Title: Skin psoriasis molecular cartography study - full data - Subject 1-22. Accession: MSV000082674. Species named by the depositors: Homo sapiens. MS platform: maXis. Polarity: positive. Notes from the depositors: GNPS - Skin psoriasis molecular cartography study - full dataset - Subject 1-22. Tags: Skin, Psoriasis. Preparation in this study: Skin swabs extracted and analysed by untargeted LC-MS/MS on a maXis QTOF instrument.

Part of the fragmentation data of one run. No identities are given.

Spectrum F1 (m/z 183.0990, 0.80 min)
strong (>30%): 183.1000
medium (5-30%): 119.0468 125.0589 136.0763 159.9687 165.0565
weak (<5%): 91.0521 100.9896 117.9598 123.0456 128.9890 136.9575 137.0757 140.0765 153.0525 155.0803 163.9358 164.0759 165.0912 166.0574 166.0910 167.0654

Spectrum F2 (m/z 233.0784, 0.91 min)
strong (>30%): 233.0783
medium (5-30%): 125.0967 173.0745 188.1194 199.0963 215.1106 217.1142 217.1448
weak (<5%): 121.0998 159.0959 160.9972 163.0753 189.0113 190.1302 191.1030 197.0040 197.0822 210.9977 214.1694 215.0741 215.1609 216.0975

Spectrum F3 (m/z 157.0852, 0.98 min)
strong (>30%): 157.0825
medium (5-30%): 91.0533 95.0485 97.0601 109.0640 110.0706 110.1014 111.9646 114.0513 115.0610 129.0532 138.1000 139.0760 139.1175 139.9620 140.0766 141.0955 142.0825

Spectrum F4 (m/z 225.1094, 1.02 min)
strong (>30%): 225.1119
medium (5-30%): 114.0897 119.0719 125.0316 127.0729 131.0827 147.9753 149.0944 152.0661 153.0942 155.0718 181.1221 181.1533 189.0451 196.0832 207.1066 208.0634 208.1420 209.1561 215.0590
weak (<5%): 127.1172 209.1174

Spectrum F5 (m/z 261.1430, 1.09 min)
strong (>30%): 83.0869 86.0970 99.0454 119.0059 125.1032 132.1000 136.0784 143.1067 173.1282 182.1213 189.1233 201.1465 217.0711 221.0737 227.1289 227.1628 228.1311 230.0390 235.0950 243.2224 244.1329 251.0818

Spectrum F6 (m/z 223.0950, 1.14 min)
strong (>30%): 223.0945
medium (5-30%): 113.0589 129.0581 131.0706 161.0811 166.0885 168.1153 177.1059 178.0806 187.0958 187.1439 204.9559 205.0299 206.0774 206.1780 207.1419
weak (<5%): 167.0153

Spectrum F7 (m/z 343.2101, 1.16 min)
strong (>30%): 163.0757 183.0983
medium (5-30%): 105.0332 184.1010 327.1981
weak (<5%): 129.0506 133.0804 164.0812 176.0982 187.0532 198.9931 199.0946 205.0389 232.0605 250.1278 295.1514 307.2766 309.1996 317.1024 326.0195 327.1194 328.2142

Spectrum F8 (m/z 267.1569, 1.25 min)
strong (>30%): 267.1597
medium (5-30%): 93.0666 120.0813 136.1164 137.0192 139.0746 150.1005 154.0939 155.0667 169.0599 183.0998 189.1254 203.1082 205.1317 206.9617 215.0238 227.0913 231.1444 231.1652 239.1447 250.0724 251.1873

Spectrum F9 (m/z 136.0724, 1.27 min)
strong (>30%): 136.0721
medium (5-30%): 108.9548 109.0637 118.9429

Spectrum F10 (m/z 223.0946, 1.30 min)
strong (>30%): 223.0977
medium (5-30%): 111.0434 149.0935 155.1831 166.0913 167.0876 176.0843 187.1019 188.0952 197.1121 205.0808 207.1277
weak (<5%): 104.0521 119.0479 139.1071 165.0460 177.1116 178.0846 181.0738

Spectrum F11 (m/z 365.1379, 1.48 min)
strong (>30%): 167.0706 365.1375
medium (5-30%): 99.1115 115.0357 115.0718 115.1118 117.0976 134.1028 157.1230 175.1314 185.0780 186.0903 189.0696 205.0931 223.0925 273.0042 321.1447 349.2609 363.1665 363.2091 363.2441 363.3247

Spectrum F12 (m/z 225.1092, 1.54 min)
strong (>30%): 225.1082
medium (5-30%): 99.0439 107.0851 119.0839 121.0653 123.0823 131.0774 134.0691 139.1123 143.1080 147.0854 165.1259 167.0602 179.1498 183.0861 184.0932 189.0890 207.1040 207.1410 209.1575 211.0658 212.9835

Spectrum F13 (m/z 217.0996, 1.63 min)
strong (>30%): 144.0797 183.1006 217.0993
medium (5-30%): 83.1120 97.0266 115.0352 125.0567 141.0939 143.0788 145.0848 146.0903 156.0839 171.0111 171.0839 173.0881 181.0826 182.0998 184.1108 198.1249 199.0975 200.0973 201.1123

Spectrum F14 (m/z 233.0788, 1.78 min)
strong (>30%): 233.0781
medium (5-30%): 90.9810 93.0657 97.0593 104.0587 107.0864 111.0396 125.0962 129.0524 137.0581 139.0695 144.0782 169.0853 189.1342 196.1113 199.1285 216.1300 221.0357 231.1739
weak (<5%): 182.0941 188.1189 217.1539

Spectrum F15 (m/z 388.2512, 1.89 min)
strong (>30%): 371.2280
medium (5-30%): 104.1081 161.0930 177.1125 189.1289 200.1330 203.1092 211.0255 215.1163 221.9971 233.0751 246.0448 271.1558 283.1746 285.0121 325.1298 327.2030 349.1569 358.1042 372.1935 372.2366 388.2527

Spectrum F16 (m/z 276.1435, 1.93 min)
strong (>30%): 116.0324 162.0412 257.1506 276.1402
medium (5-30%): 75.0427 95.0486 99.0545 111.0843 147.0510 147.0716 161.0903 169.0508 169.0906 171.1069 172.1686 173.0709 215.1425 225.1063 225.1554 229.0698 258.1499 260.1501

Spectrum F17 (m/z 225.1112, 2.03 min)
strong (>30%): 165.0900 225.1080
medium (5-30%): 99.0406 103.0766 111.0809 119.0841 123.0807 133.1024 149.0954 167.0645 169.0445 179.1431 180.0404 181.1058 183.0763 189.0940 189.1265 191.0744 204.0838 207.1064 207.1331 207.1998

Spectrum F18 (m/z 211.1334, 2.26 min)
strong (>30%): 105.0320 149.0603 169.1196 193.1185 211.1302
medium (5-30%): 99.0444 109.0631 113.0581 134.1068 135.0825 149.1007 153.0952 158.9946 163.0767 164.0855 166.0927 167.0697 175.1240 184.0733 193.0847 194.1347 195.1305

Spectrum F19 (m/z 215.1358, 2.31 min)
strong (>30%): 215.1376
medium (5-30%): 109.1001 155.1061 156.1090 181.0835 197.0792 197.1171 198.1471 199.0984
weak (<5%): 99.0501 99.1089 101.0845 124.0833 140.1239 143.0357 153.0855 155.0750 163.0759 167.0630 196.1098 197.1518 199.1292

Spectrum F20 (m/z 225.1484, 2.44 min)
strong (>30%): 123.1158 207.1378 208.1424 225.1453
medium (5-30%): 85.0261 111.0756 113.0592 119.0829 137.0956 139.0787 147.1184 149.0978 161.1274 165.0897 165.1252 166.1293 167.0709 167.1423 181.0489 189.1329 207.1092 209.1533

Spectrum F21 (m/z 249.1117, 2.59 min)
strong (>30%): 249.1152
medium (5-30%): 95.0504 105.0668 129.0912 159.0001 159.0789 175.0561 175.0949 182.9918 184.0531 184.1183 189.1129 191.1032 195.0975 199.1177 213.1133 215.1249 219.0248 230.1743 231.1160 237.1022 241.0849

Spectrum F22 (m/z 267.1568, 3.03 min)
strong (>30%): 267.1564
medium (5-30%): 249.1125
weak (<5%): 111.0805 159.0804 187.0790 237.1150 249.1440 250.1154 251.1232 265.1408

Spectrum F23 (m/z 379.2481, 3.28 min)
strong (>30%): 89.0582 133.0854 177.1132 248.1371 362.2241 373.2162
medium (5-30%): 134.0885 155.0961 167.0689 209.1274 221.1344 235.1300 239.1527 243.1151 259.0712 283.1752 309.1931 359.1776 362.7195 370.7331 371.2354 377.2007

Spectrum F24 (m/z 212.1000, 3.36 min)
strong (>30%): 105.0332 149.0594
medium (5-30%): 150.0629
weak (<5%): 106.0366

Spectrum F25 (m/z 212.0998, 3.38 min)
strong (>30%): 149.0597
medium (5-30%): 105.0332 150.0631
weak (<5%): 106.0364 151.0648

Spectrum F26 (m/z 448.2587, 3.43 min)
strong (>30%): 89.0600 133.0850 177.1116
medium (5-30%): 111.0434 125.0580 134.0911 155.0715 166.0883 221.1362 233.0735 261.1371 283.1747 287.1472 305.1596 327.2027 428.2621 428.7618 437.2351 437.2763 439.2511 439.7567 440.2536

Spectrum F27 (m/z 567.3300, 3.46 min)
strong (>30%): 89.0602 133.0858 177.1120 239.1481 567.3224
medium (5-30%): 95.0476 113.0599 121.0265 131.0718 181.0497 184.0732 195.1229 199.0970 243.1231 316.1785 327.2030 331.1747 337.1971 343.1001 375.2056 459.2832 523.3043

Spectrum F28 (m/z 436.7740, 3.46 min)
strong (>30%): 89.0600 133.0849 177.1122 181.0487 249.1137 435.2355
medium (5-30%): 134.0842 137.0585 155.0986 167.0800 187.0749 199.1286 231.1239 239.1541 243.1503 305.1689 327.2068 371.2266 377.1910 419.2498 421.2337 428.2580

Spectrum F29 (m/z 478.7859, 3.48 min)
strong (>30%): 133.0856 279.1379 297.1494
medium (5-30%): 87.0426 89.0596 111.0453 151.0363 155.0704 177.1110 197.0566 199.0755 211.0747 223.0761 225.0929 237.0896 251.1030 261.1245 280.1424 298.1541 299.1592 470.2761 470.7738

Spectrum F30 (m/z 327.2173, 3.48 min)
strong (>30%): 85.0642 99.0436 121.0978 123.0819 125.0977 127.0771 139.1115 143.1059 151.1119 153.0893 175.1185 175.1369 181.1270 209.1517 233.1471 233.1879 273.1833 291.1921 307.1893 309.1587 309.2225 327.2130

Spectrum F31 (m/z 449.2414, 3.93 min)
strong (>30%): 227.1271 245.1399 413.2154 429.2101 431.2270
medium (5-30%): 97.1027 125.0943 139.0765 151.0737 167.0720 167.1087 177.1115 189.1110 243.1225 259.1157 261.1372 287.1485 335.1830 393.2224 433.2520 447.2272 447.2882

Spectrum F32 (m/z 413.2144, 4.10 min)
strong (>30%): 413.2133
medium (5-30%): 379.2486 393.2689 411.2489
weak (<5%): 93.0674 111.0832 137.0563 143.1022 183.1072 189.1199 200.0887 209.1148 209.1547 279.1918 343.2245 375.2192 377.2641 380.2507 393.2307 397.2399 411.1906 411.2768

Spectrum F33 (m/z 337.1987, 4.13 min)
strong (>30%): 337.1982
medium (5-30%): 319.1905 335.1851
weak (<5%): 93.0675 113.0957 135.1186 161.0989 167.1046 183.0851 195.1057 199.1476 217.1035 221.1108 230.1732 262.1562 263.1242 291.1560 307.1010 317.2473 319.2201 321.1967 335.2139

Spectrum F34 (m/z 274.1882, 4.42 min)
strong (>30%): 135.1182 145.0986 146.0797 183.1757 203.1026 226.2157 274.1843
medium (5-30%): 81.0707 95.0827 102.0567 109.0615 141.0907 159.1004 163.1113 173.0953 191.1051 205.0973 209.1185 227.1269 227.2260 239.1619 257.1382

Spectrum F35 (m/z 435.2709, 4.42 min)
strong (>30%): 433.2506 435.2711
medium (5-30%): 125.0910 135.0831 153.0915 171.1015 194.1236 208.0733 209.0802 217.1429 218.1484 227.1353 277.1834 293.1491 335.1774 390.2741 401.2242 415.2396 417.2161 417.2635 419.2689 433.2193

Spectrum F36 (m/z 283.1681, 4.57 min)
strong (>30%): 107.0516 108.0520 283.1657
medium (5-30%): 95.0848 97.0997 99.0444 129.0555 133.0654 133.0943 147.0790 147.1194 165.0893 191.1484 217.1611 223.1712 247.1634 249.1866 263.0811 265.1824 265.2128 267.1641 281.1720

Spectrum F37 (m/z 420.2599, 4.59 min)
strong (>30%): 227.1283 245.1367 385.2205 401.2521
medium (5-30%): 95.0835 139.1126 157.0850 189.1104 213.1116 214.1180 215.1264 217.1458 229.1392 231.1210 231.1587 259.1509 279.1588 383.2450 383.2878 386.2255 387.2359 402.2591

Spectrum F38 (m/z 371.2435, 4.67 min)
strong (>30%): 371.2419
medium (5-30%): 85.0277 98.1052 124.1132 133.1021 151.1130 153.0952 173.1178 183.1405 189.1140 199.1330 211.1795 227.0570 229.1432 239.1639 245.1384 269.1486 273.1812 277.2089 353.2354 355.2250 369.2232

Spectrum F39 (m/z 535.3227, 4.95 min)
strong (>30%): 184.0746 518.3207 533.3091 535.3208
medium (5-30%): 104.1105 109.0648 125.0960 177.0567 227.1265 245.1399 249.1431 335.1781 393.2219 419.2358 435.2785 499.2854 501.3229 519.3264 520.3192 532.2791 532.3657 533.3748

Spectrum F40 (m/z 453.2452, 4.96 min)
strong (>30%): 453.2464
medium (5-30%): 193.1222 227.1296 237.1089 267.1547 351.2188 451.2649 451.3027
weak (<5%): 111.0815 125.0986 151.1120 183.0962 268.1582 277.1735 289.1732 399.2419 408.2850 415.3058 419.2434 436.2714 437.2775 451.1721

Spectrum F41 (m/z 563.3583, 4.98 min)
strong (>30%): 561.3418 563.3541
medium (5-30%): 127.0732 189.1160 213.1129 217.1051 217.1444 227.1302 245.1376 267.1562 341.1946 355.2074 371.1481 371.2402 373.2195 401.2148 411.2849 415.2304 511.2874 527.3284 529.3030 547.3096

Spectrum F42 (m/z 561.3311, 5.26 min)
strong (>30%): 125.0959 217.1450 369.2241 387.2387 529.3436 543.3260 559.3237 561.3395
medium (5-30%): 143.1064 155.1059 173.1274 189.1146 193.1226 227.1283 245.1383 371.2458 373.2288 401.2351 509.3506 545.3356 546.3478 547.3505

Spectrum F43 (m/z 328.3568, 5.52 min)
strong (>30%): 268.2631 328.3573
medium (5-30%): 269.2659 295.2254 326.3438
weak (<5%): 93.0687 107.0894 119.0865 121.1002 149.1312 151.1087 153.0875 155.1059 165.1310 173.1237 193.1296 227.1604 277.2169 291.1973 293.2137 311.1302 311.2236

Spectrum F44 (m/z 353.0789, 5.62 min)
strong (>30%): 353.0788
medium (5-30%): 85.1028 101.0624 118.0961 142.1187 155.1129 157.1003 173.1396 176.0500 179.0668 189.1675 245.0692 277.1809 293.2110 323.1052 335.2166 335.2560 336.2808 337.1021 337.2538 351.1837 351.2080

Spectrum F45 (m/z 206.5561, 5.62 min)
strong (>30%): 105.0326 195.0475 197.0102
medium (5-30%): 95.0531 105.1231 105.8713 106.0339 121.0970 131.0736 133.1385 135.1189 147.0408 149.0240 149.1363 160.9949 162.1305 168.9924 179.0020 186.0419 196.9605

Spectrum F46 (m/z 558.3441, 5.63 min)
strong (>30%): 227.1265 244.2280 245.1410 541.3380 556.3734
medium (5-30%): 125.0971 149.0629 189.1140 217.1454 277.1814 279.1918 293.2115 335.1819 337.1015 339.1118 399.2316 521.3413 523.3141 523.3555 524.3411 539.3146 555.3499

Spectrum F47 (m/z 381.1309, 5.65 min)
strong (>30%): 381.1272
medium (5-30%): 209.1133 223.1357 379.2022 379.2465
weak (<5%): 115.0807 119.0882 121.0678 129.0928 159.1118 173.1236 173.1459 193.1251 225.1499 267.2122 275.2355 279.2325 327.1642 363.2492 363.3057 365.2788 379.2858

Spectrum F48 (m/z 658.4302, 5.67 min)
strong (>30%): 308.2934 344.3158
medium (5-30%): 227.1280 278.2851 306.2775 309.2939 326.3040 337.1079 339.1121 345.3198 469.2469
weak (<5%): 279.2876 290.2835 327.3061 341.2108 345.1623 397.2243 415.2299 451.2314 639.3524 640.3904 655.3738

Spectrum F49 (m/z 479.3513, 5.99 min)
strong (>30%): 296.2957 399.3086 479.3500
medium (5-30%): 175.1094 297.2993 400.3146 477.2793 477.3163
weak (<5%): 95.0870 99.0445 109.0293 121.1003 123.1438 143.1052 191.1262 262.0989 356.2721 370.2274 397.2988 401.3243 444.3151 460.3434

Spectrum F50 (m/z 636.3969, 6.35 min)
strong (>30%): 365.1360 539.4160 556.4413 557.4450
medium (5-30%): 133.0849 177.1121 257.2469 366.1421 540.4203 558.4490 633.3237 634.3293
weak (<5%): 89.0586 117.0921 169.1945 213.2220 221.1362 301.2722 367.1420 371.2278 513.3727 514.3835

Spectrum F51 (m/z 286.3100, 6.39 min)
strong (>30%): 284.3310 286.3102
weak (<5%): 95.0847 211.2053 235.2043 253.2202 268.2972 271.2253

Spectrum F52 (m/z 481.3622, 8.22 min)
strong (>30%): 463.4002 481.3636
medium (5-30%): 133.0865 239.1484 464.4041 479.3691
weak (<5%): 89.0582 111.1166 115.1118 135.0782 151.0970 177.1105 223.1340 224.1357 233.1782 240.1533 269.2874 313.3089 357.3400 465.3988 466.4161 479.3235

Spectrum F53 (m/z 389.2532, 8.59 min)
strong (>30%): 389.2521
medium (5-30%): 387.2385 387.2801
weak (<5%): 107.9676 109.0593 175.9874 197.1878 250.9112 255.1376 261.1030 273.1667 277.2279 309.2687 311.1128 311.3012 317.1958 329.3090 353.3061 357.1986 369.2793 387.3343

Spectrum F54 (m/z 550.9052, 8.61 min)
strong (>30%): 89.0602 115.1111 133.0882 173.1559 175.1317 177.1138 231.1949 543.3796 549.3735
medium (5-30%): 117.0909 197.0807 210.1106 214.1557 232.1989 233.1764 249.2071 355.7912 377.2284 540.8989 541.3943 543.8782 548.3765
